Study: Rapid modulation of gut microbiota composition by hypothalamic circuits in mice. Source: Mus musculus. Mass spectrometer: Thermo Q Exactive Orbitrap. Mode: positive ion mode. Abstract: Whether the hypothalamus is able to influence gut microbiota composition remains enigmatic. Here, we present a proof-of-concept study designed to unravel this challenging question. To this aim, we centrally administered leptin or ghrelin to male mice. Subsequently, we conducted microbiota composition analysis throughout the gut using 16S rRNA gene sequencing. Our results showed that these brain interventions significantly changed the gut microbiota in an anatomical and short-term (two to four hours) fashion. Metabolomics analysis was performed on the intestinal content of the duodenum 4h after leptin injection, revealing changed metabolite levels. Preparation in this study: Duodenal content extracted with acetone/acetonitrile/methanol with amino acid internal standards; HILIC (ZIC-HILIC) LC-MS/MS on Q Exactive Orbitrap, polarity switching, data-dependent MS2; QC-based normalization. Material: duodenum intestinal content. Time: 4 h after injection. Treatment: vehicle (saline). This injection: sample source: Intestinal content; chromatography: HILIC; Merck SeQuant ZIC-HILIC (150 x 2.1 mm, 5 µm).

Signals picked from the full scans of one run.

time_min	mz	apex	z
13.34	540.3139	4.4e5	-
13.34	138.1025	3.0e5	-
13.34	308.1450	2.5e5	-
13.40	163.0713	5.5e5	-
13.40	98.9829	4.6e5	-
13.40	305.1453	1.4e5	-
13.40	96.0574	7.8e4	-
13.45	104.1071	1.6e6	1
13.45	794.2977	1.1e6	-
13.45	67.0418	6.1e5	-
13.45	553.1690	4.8e5	-
13.45	131.0814	4.1e5	-
13.45	64.7772	3.2e5	-
13.45	221.0181	1.5e5	-
13.45	443.5892	1.5e5	-
13.45	155.0927	1.5e5	-
13.45	71.0710	1.3e5	-
13.45	114.0544	1.0e5	-
13.45	68.0496	7.6e4	-
13.45	81.0643	6.5e4	-
13.50	258.1284	1.5e6	-
13.50	258.0880	1.4e6	-
13.50	98.9833	8.5e5	-
13.50	371.1687	8.4e5	1
13.50	258.2257	5.0e5	-
13.50	166.0265	2.9e5	-
13.50	166.0618	2.4e5	-
13.50	84.0444	1.3e5	-
13.50	71.0698	8.3e4	-
13.50	116.0671	7.3e4	-
13.56	173.1285	6.8e4	-
13.61	60.0811	3.4e5	-
13.61	83.0402	2.7e5	-
13.61	368.2288	2.5e5	-
13.61	132.0958	8.2e4	-
13.66	123.0552	1.4e6	1
13.66	608.0887	4.4e5	-
13.66	625.1150	3.8e5	-
13.66	112.0505	2.0e5	-
13.66	387.2709	1.8e5	-
13.66	138.0581	9.9e4	-
13.66	83.0660	7.2e4	-
13.66	228.1957	5.7e4	-
13.66	121.0812	5.0e4	-
13.66	406.2945	3.9e4	-
13.71	269.1605	1.6e6	1
13.71	275.1347	1.5e6	-
13.71	542.0683	1.5e6	1
13.71	630.0704	8.7e4	-
13.71	182.0303	4.8e4	-
13.71	321.1401	4.4e4	-
13.77	261.1190	1.1e6	-
13.77	220.0927	8.6e5	-
13.77	324.0589	2.1e5	-
13.77	372.2237	1.7e5	-
13.77	564.0501	1.3e5	-
13.77	90.0519	9.4e4	-
13.77	116.0663	8.2e4	-
13.77	786.5988	6.6e4	-
13.77	366.2131	6.6e4	-
13.77	178.1226	6.2e4	-
13.77	787.6038	6.1e4	-
13.77	145.9854	4.8e4	-
13.77	202.1549	4.7e4	-
13.77	271.0745	4.4e4	-
13.77	218.1498	4.2e4	-
13.82	146.0812	1.4e6	1
13.82	114.0620	9.6e5	-
13.82	79.9897	9.5e5	-
13.82	88.0757	8.0e5	1
13.82	126.0550	7.4e5	-
13.82	437.2503	5.8e5	1
13.82	203.1390	5.5e5	-
13.82	189.1233	5.2e5	-
13.82	283.1010	2.5e5	-
13.82	456.3177	2.3e5	-
13.82	215.1389	2.3e5	-
13.82	121.0761	2.2e5	-
13.82	187.1077	2.2e5	-
13.82	229.1546	2.1e5	-
13.82	133.0970	2.1e5	-
13.82	204.0866	1.9e5	-
13.82	141.0659	1.9e5	-
13.82	374.1819	1.6e5	-
13.82	139.0503	1.5e5	-
13.82	136.0756	1.5e5	-
13.82	81.0420	1.5e5	-
13.82	110.0588	1.4e5	-
13.82	217.1545	1.3e5	-
13.82	219.1288	1.2e5	-
13.82	205.0971	1.1e5	-
13.82	190.1074	1.1e5	-
13.82	105.0700	1.0e5	-
13.82	120.1018	9.7e4	-
13.82	645.3713	9.3e4	-
13.82	374.3263	8.9e4	-
13.82	112.0759	8.2e4	-
13.82	131.1204	8.0e4	-
13.82	123.0995	8.0e4	-
13.82	123.0917	7.5e4	-
13.82	222.1486	7.2e4	-
13.82	143.1179	7.0e4	-
13.82	216.0630	6.9e4	-
13.82	196.0968	6.8e4	-
13.82	152.1070	6.5e4	-
13.82	87.0441	6.5e4	-
13.82	228.1341	6.4e4	-
13.82	219.1339	6.1e4	-
13.82	127.0503	6.0e4	-
13.82	181.0719	6.0e4	-
13.82	188.1281	5.7e4	-
13.82	238.0992	5.1e4	-
13.82	181.0971	4.8e4	-
13.82	166.0725	4.4e4	-
13.82	156.0655	4.4e4	-
13.82	107.0493	4.1e4	-
13.82	163.1157	4.1e4	-
13.82	267.1714	3.7e4	-
13.88	329.1928	3.1e5	-
13.88	114.0909	1.2e5	-
13.88	291.1296	1.2e5	-
13.88	176.1031	9.8e4	-
13.88	391.2364	8.5e4	-
13.88	263.2367	3.6e4	-
13.93	234.1082	1.5e6	-
13.93	560.3191	3.4e5	1
13.93	114.0984	3.3e5	-
13.93	190.0822	3.2e5	-
13.93	256.0901	3.0e5	-
13.93	294.1292	2.3e5	-
13.93	181.9882	1.3e5	-
13.93	118.0904	6.1e4	-
13.93	114.0467	5.6e4	-
13.93	183.0845	5.3e4	-
13.93	114.0850	5.3e4	-
13.93	228.1222	4.8e4	-
13.93	136.0426	4.6e4	-
13.93	138.0662	4.2e4	-
13.93	132.1423	4.2e4	-
13.93	164.0082	3.8e4	-
13.93	195.1127	3.7e4	-
13.98	114.0624	1.1e6	-
13.98	144.9821	1.1e6	-
13.98	79.9898	1.0e6	-
13.98	303.1449	6.2e5	-
13.98	245.1858	4.5e5	-
13.98	340.1976	2.8e5	-
13.98	142.0264	2.3e5	-
13.98	90.0521	1.2e5	-
13.98	152.0220	9.7e4	-
13.98	125.1074	8.4e4	-
13.98	411.2343	7.8e4	-
13.98	84.0663	5.8e4	-
13.98	432.2799	5.2e4	-
13.98	124.0870	4.2e4	-
13.98	370.2947	3.8e4	-
13.98	103.9554	3.7e4	-
14.04	247.1034	2.8e5	-
14.04	425.2504	2.1e5	-
14.04	110.0202	1.1e5	-
14.04	300.2013	6.9e4	-
14.04	154.0861	6.2e4	-
14.04	186.9810	5.3e4	-
14.04	87.0553	4.4e4	-
14.04	137.0514	4.3e4	-
14.04	126.0218	4.2e4	-
14.09	186.0871	4.2e4	-
14.14	460.3130	2.5e5	-
14.20	220.0927	7.5e5	-
14.20	456.2928	5.4e5	1
14.20	363.2056	2.5e5	-
14.20	228.6499	1.9e5	-
14.20	614.3868	1.7e5	-
14.20	441.2452	9.9e4	-
14.20	398.2028	5.4e4	-
14.20	200.1030	4.7e4	-
14.25	227.1250	1.8e6	-
14.25	104.0706	1.5e6	-
14.25	79.9898	9.7e5	-
14.25	141.1134	8.7e5	-
14.25	301.1868	3.8e5	-
14.25	157.0608	3.5e5	-
14.25	569.2677	2.6e5	-
14.25	545.3038	1.3e5	-
14.25	114.0910	1.2e5	-
14.25	90.9767	1.0e5	-
14.25	165.1022	6.2e4	-
14.25	427.2292	5.6e4	-
14.25	130.0610	5.1e4	-
14.25	158.9640	5.0e4	-
14.25	80.9480	3.8e4	-
14.31	359.2649	1.3e6	1
14.31	136.0482	7.5e5	-
14.31	342.1558	4.9e5	1
14.31	370.2082	2.6e5	-
14.31	107.9670	2.0e5	-
14.31	114.0740	1.7e5	-
14.31	348.0699	1.6e5	-
14.31	466.2767	1.0e5	-
14.31	277.1139	9.8e4	-
